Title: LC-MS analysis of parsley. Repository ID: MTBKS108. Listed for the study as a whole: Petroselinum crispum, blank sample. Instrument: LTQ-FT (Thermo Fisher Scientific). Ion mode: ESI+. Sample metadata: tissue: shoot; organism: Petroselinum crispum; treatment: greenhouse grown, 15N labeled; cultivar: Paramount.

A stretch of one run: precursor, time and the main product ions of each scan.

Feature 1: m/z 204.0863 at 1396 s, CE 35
168.028 <999>
186.008 <891>
59.956 <887>
113.977 <816>
163.015 <743>
144.996 <651>
125.875 <502>
144.018 <380>
155.985 <342>
95.952 <333>
137.952 <318>
186.994 <250>
180.804 <187>
84.951 <149>

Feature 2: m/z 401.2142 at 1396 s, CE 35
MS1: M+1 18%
133.072 <999>
383.132 <185>
268.909 <56>
386.116 <55>
384.807 <46>
355.032 <39>
219.032 <31>
165.056 <29>
311.051 <29>
221.091 <28>
351.240 <28>
229.052 <25>
314.122 <22>
349.009 <22>

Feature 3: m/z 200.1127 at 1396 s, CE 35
158.911 <999>
183.078 <240>
182.016 <146>
154.004 <25>
176.936 <21>

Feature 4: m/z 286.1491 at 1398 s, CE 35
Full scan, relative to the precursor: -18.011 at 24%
269.088 <999>
268.278 <528>
123.107 <115>
147.065 <110>
258.149 <69>
243.951 <68>
197.118 <62>
243.152 <61>
271.234 <61>
239.733 <59>
245.091 <59>
155.139 <50>
106.985 <47>
225.112 <46>

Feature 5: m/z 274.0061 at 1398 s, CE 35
256.199 <999>
233.005 <426>
149.023 <312>
227.942 <312>
255.174 <303>
246.096 <285>
189.105 <272>
231.172 <264>
230.199 <218>
161.165 <210>
171.205 <198>
203.138 <181>
257.037 <169>
232.282 <137>

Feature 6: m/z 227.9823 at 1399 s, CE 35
186.944 <999>
210.037 <389>
209.062 <213>
182.072 <123>
181.144 <99>
193.124 <95>
210.988 <77>
192.182 <62>
183.083 <44>
95.008 <39>
199.995 <39>
153.078 <37>
96.908 <26>
175.120 <26>

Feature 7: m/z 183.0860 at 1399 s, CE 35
164.978 <999>
146.955 <499>
141.853 <87>
129.037 <78>
137.088 <64>
68.986 <28>
110.918 <26>

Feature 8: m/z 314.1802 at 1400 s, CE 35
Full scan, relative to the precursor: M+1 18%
296.337 <999>
278.898 <292>
268.855 <245>
106.963 <239>
286.354 <238>
134.878 <185>
300.093 <103>
268.171 <92>
297.369 <65>
271.109 <62>
225.007 <36>
184.205 <35>
272.962 <32>
148.080 <26>

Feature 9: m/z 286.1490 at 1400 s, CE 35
268.995 <999>
268.247 <700>
106.972 <211>
271.010 <175>
243.231 <131>
225.216 <111>
170.987 <100>
123.974 <90>
239.836 <73>
244.253 <67>
240.980 <55>
160.919 <50>
154.092 <43>
258.023 <42>

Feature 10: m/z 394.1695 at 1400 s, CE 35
196.892 <999>
179.070 <583>
147.046 <348>
358.243 <120>
377.229 <112>
311.231 <110>
349.940 <107>
349.125 <80>
136.964 <75>
348.152 <65>
364.148 <55>
334.999 <54>
181.099 <48>
323.008 <47>

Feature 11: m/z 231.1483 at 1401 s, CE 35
143.011 <999>
70.965 <171>
213.065 <167>
170.949 <102>
124.947 <85>
189.982 <64>
126.916 <46>
203.145 <36>
115.080 <35>
195.143 <25>
207.782 <21>

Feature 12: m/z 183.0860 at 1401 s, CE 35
164.953 <999>
147.009 <466>
128.900 <93>
141.971 <89>
137.020 <54>
68.965 <30>
110.939 <26>
99.006 <21>

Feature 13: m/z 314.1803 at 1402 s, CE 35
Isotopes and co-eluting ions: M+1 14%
296.285 <999>
278.886 <320>
268.997 <293>
107.018 <234>
286.330 <211>
134.987 <169>
297.175 <119>
268.049 <77>
225.114 <72>
271.084 <57>
254.133 <34>
300.247 <34>
299.055 <30>
233.191 <29>

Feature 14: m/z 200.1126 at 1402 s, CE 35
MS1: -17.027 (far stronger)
158.958 <999>
183.109 <519>
182.111 <277>
153.920 <63>
70.086 <46>
140.125 <44>
176.891 <43>
97.064 <43>
172.007 <38>
83.980 <37>
164.060 <33>
122.082 <33>
94.885 <31>
82.966 <29>

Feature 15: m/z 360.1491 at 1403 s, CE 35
342.782 <999>
198.128 <989>
179.148 <596>
300.798 <578>
180.016 <447>
315.300 <409>
314.194 <352>
323.910 <275>
319.289 <262>
324.972 <255>
351.257 <255>
197.153 <239>
216.192 <175>
345.191 <175>

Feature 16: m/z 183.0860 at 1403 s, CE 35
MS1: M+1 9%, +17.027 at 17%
164.951 <999>
146.949 <439>
141.935 <90>
129.012 <79>
137.007 <65>
68.903 <28>
110.953 <22>

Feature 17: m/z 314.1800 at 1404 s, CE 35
296.115 <999>
278.874 <468>
297.002 <392>
107.004 <284>
269.207 <185>
135.015 <167>
271.151 <111>
272.914 <90>
299.983 <73>
184.060 <60>
224.927 <43>
254.260 <35>
237.809 <32>
312.096 <32>

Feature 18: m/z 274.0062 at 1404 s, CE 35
256.098 <999>
255.183 <715>
228.289 <627>
246.121 <545>
232.861 <539>
163.211 <326>
192.146 <323>
206.176 <309>
149.147 <288>
217.120 <282>
256.945 <213>
229.230 <210>
189.240 <204>
188.178 <204>

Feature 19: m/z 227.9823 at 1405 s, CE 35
186.947 <999>
210.137 <221>
209.113 <199>
181.989 <152>
180.878 <57>
200.140 <53>
182.925 <51>
168.907 <45>
191.208 <41>
211.041 <33>
193.126 <33>
192.096 <32>
97.034 <32>
170.094 <26>

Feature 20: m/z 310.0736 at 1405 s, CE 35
131.006 <999>
301.008 <921>
278.096 <596>
272.042 <413>
244.946 <344>
181.033 <208>
180.065 <179>
292.080 <125>
291.128 <104>
129.997 <82>
264.003 <57>
293.247 <54>
251.003 <53>
162.983 <52>

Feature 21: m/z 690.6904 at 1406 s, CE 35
500.010 <999>
510.958 <958>
654.236 <559>
380.920 <478>
672.025 <468>
486.809 <398>
406.380 <327>
588.305 <297>

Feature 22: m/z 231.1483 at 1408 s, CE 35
142.973 <999>
70.989 <166>
213.016 <154>
171.010 <140>
125.032 <75>
126.981 <41>
189.839 <38>
114.990 <36>
202.971 <23>

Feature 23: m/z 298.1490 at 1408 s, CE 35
262.931 <999>
280.260 <708>
282.154 <382>
245.057 <320>
279.303 <250>
100.883 <215>
281.235 <182>
118.965 <158>
239.113 <73>
270.260 <64>
180.917 <59>
228.937 <48>
251.951 <47>
283.161 <45>

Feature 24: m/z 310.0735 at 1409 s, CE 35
301.047 <999>
130.936 <779>
277.956 <352>
272.126 <232>
244.862 <209>
180.029 <207>
292.153 <103>
180.936 <81>
162.991 <65>
278.691 <51>
263.945 <50>
250.984 <39>
265.100 <37>
234.042 <29>

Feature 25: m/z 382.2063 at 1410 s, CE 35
336.119 <999>
354.328 <766>
364.654 <685>
363.887 <632>
340.870 <555>
252.071 <537>
270.275 <391>
328.861 <370>
323.027 <361>
293.365 <352>
158.889 <347>
346.742 <341>
241.229 <340>
336.938 <301>

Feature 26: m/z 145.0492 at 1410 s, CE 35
126.903 <999>
98.880 <260>
84.986 <21>

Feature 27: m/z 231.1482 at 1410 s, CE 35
143.033 <999>
70.889 <151>
212.984 <145>
170.970 <102>
125.023 <81>
189.782 <47>
127.046 <32>
203.146 <30>
114.916 <29>

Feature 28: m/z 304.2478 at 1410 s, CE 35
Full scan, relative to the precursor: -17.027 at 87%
286.321 <999>
286.996 <738>
259.260 <246>
142.036 <222>
258.249 <221>
262.968 <177>
202.028 <162>
199.171 <139>
268.322 <112>
204.177 <98>
269.316 <95>
245.137 <90>
260.203 <75>
233.028 <73>

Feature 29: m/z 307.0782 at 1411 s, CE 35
289.050 <999>
261.009 <198>
129.826 <190>
175.095 <123>
217.082 <120>
234.981 <112>
298.795 <100>
173.096 <87>
266.097 <84>
270.934 <83>
265.210 <82>
207.237 <75>
253.071 <72>
205.114 <63>

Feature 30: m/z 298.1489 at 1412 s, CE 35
262.983 <999>
282.110 <760>
280.132 <545>
280.927 <423>
101.049 <381>
245.059 <377>
279.274 <252>
253.137 <90>
268.190 <75>
257.000 <73>
270.283 <66>
119.001 <65>
283.214 <52>
256.252 <51>
